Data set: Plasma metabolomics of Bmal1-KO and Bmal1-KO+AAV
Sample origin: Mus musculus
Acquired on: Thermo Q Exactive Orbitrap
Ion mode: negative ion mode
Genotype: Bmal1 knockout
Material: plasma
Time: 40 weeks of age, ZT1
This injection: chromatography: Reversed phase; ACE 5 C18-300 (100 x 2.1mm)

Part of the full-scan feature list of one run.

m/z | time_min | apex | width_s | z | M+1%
219.027 | 8.76 | 3.4e5 | 3 | 1 | 11
325.069 | 8.76 | 9.8e4 | 2 | - | -
263.052 | 8.76 | 9.4e4 | 3 | - | -
145.087 | 8.77 | 3.5e5 | 3 | 1 | 8
127.049 | 8.77 | 3.3e5 | 3 | - | -
363.075 | 8.77 | 4.9e5 | 3 | 1 | 16
175.097 | 8.77 | 2.1e5 | 3 | 1 | 7
193.035 | 8.78 | 4.1e5 | 3 | 1 | 7
358.054 | 8.78 | 1.3e5 | 2 | 1 | 21
425.218 | 8.78 | 8.6e4 | 3 | 1 | 30
407.207 | 8.79 | 1.7e5 | 3 | 1 | 25
190.051 | 8.79 | 3.9e5 | 2 | 1 | 13
317.075 | 8.80 | 2.9e5 | 2 | 1 | 15
347.134 | 8.80 | 9.4e4 | 3 | 1 | 16
241.108 | 8.80 | 8.7e4 | 3 | 1 | 13
209.045 | 8.83 | 1.4e5 | 3 | 1 | 11
201.022 | 8.83 | 7.8e4 | 3 | 1 | 9
273.124 | 8.84 | 1.2e5 | 3 | 1 | 20
239.090 | 8.85 | 1.1e5 | 3 | 1 | 11
171.102 | 8.85 | 2.6e5 | 3 | 1 | 10
407.207 | 8.85 | 1.7e5 | 3 | 1 | 25
187.097 | 8.86 | 2.9e5 | 4 | 1 | 9
411.238 | 8.86 | 1.2e5 | 3 | 1 | 26
192.066 | 8.86 | 3.4e5 | 3 | 1 | 10
248.132 | 8.88 | 3.3e5 | 2 | 1 | 12
379.212 | 8.88 | 3.0e5 | 3 | 1 | 21
159.102 | 8.89 | 1.2e5 | 4 | 1 | 10
162.023 | 8.89 | 1.1e5 | 3 | 1 | 18
329.027 | 8.90 | 1.3e5 | 3 | 1 | 15
221.006 | 8.90 | 8.7e4 | 4 | 1 | 11
145.087 | 8.91 | 2.9e5 | 8 | 1 | 9
190.051 | 8.91 | 4.3e5 | 3 | 1 | 12
217.108 | 8.92 | 4.7e5 | 3 | 1 | 12
172.040 | 8.92 | 4.3e5 | 3 | 1 | 13
207.012 | 8.92 | 1.6e5 | 3 | 1 | 13
351.053 | 8.92 | 8.8e4 | 3 | 1 | 19
288.127 | 8.93 | 1.4e5 | 3 | 1 | 17
411.238 | 8.93 | 9.8e4 | 4 | 1 | 28
387.202 | 8.93 | 1.2e5 | 3 | 1 | 23
233.043 | 8.94 | 6.1e5 | 3 | 1 | 10
